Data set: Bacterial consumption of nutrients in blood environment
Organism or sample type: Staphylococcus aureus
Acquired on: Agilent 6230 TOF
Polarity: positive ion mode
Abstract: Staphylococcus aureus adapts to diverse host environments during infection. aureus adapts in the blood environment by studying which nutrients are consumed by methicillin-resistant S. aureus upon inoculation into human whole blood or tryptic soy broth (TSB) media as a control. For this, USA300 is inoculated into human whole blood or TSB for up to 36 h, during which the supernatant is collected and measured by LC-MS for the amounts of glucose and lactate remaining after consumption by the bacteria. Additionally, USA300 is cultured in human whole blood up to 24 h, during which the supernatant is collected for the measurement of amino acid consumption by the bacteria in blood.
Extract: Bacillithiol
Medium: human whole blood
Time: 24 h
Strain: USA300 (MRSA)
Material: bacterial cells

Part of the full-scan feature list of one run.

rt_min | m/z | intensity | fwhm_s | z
12.28 | 298.015 | 4.7e4 | 30 | -
12.28 | 155.530 | 3.1e4 | 29 | -
12.28 | 317.038 | 2.9e4 | 31 | -
12.28 | 233.113 | 2.4e4 | 20 | -
12.28 | 188.058 | 2.1e4 | 9 | -
12.28 | 176.553 | 2.0e4 | 11 | -
12.28 | 126.510 | 1.9e4 | 13 | -
12.28 | 277.103 | 1.4e4 | 26 | -
12.28 | 311.143 | 1.1e4 | 16 | -
12.28 | 172.116 | 9.8e3 | 18 | -
12.28 | 165.037 | 8.8e3 | 13 | -
12.29 | 164.038 | 3.8e4 | 30 | 2
12.29 | 129.026 | 2.9e4 | 55 | -
12.29 | 246.097 | 2.6e4 | 5 | -
12.29 | 170.064 | 2.5e4 | 21 | -
12.29 | 112.556 | 2.4e4 | 10 | -
12.29 | 159.021 | 2.1e4 | 8 | -
12.29 | 217.103 | 1.9e4 | 32 | -
12.29 | 132.570 | 1.7e4 | 27 | -
12.29 | 409.192 | 1.7e4 | 15 | -
12.29 | 177.048 | 1.4e4 | 22 | -
12.29 | 135.516 | 1.4e4 | 29 | -
12.29 | 194.061 | 1.4e4 | 16 | -
12.29 | 356.055 | 1.3e4 | 28 | -
12.29 | 305.143 | 9.1e3 | 8 | -
12.29 | 318.032 | 8.9e3 | 10 | -
12.29 | 218.074 | 8.6e3 | 25 | -
12.29 | 239.112 | 8.3e3 | 12 | -
12.29 | 339.038 | 8.3e3 | 23 | -
12.29 | 343.017 | 8.1e3 | 18 | -
12.31 | 193.060 | 5.2e4 | 31 | -
12.31 | 205.053 | 3.2e4 | 8 | -
12.31 | 316.029 | 2.6e4 | 32 | -
12.31 | 272.089 | 2.1e4 | 11 | -
12.31 | 229.113 | 2.0e4 | 10 | -
12.31 | 303.034 | 1.9e4 | 19 | -
12.31 | 177.092 | 1.7e4 | 29 | -
12.31 | 373.069 | 1.6e4 | 34 | -
12.31 | 281.001 | 1.2e4 | 24 | -
12.31 | 136.015 | 1.2e4 | 34 | -
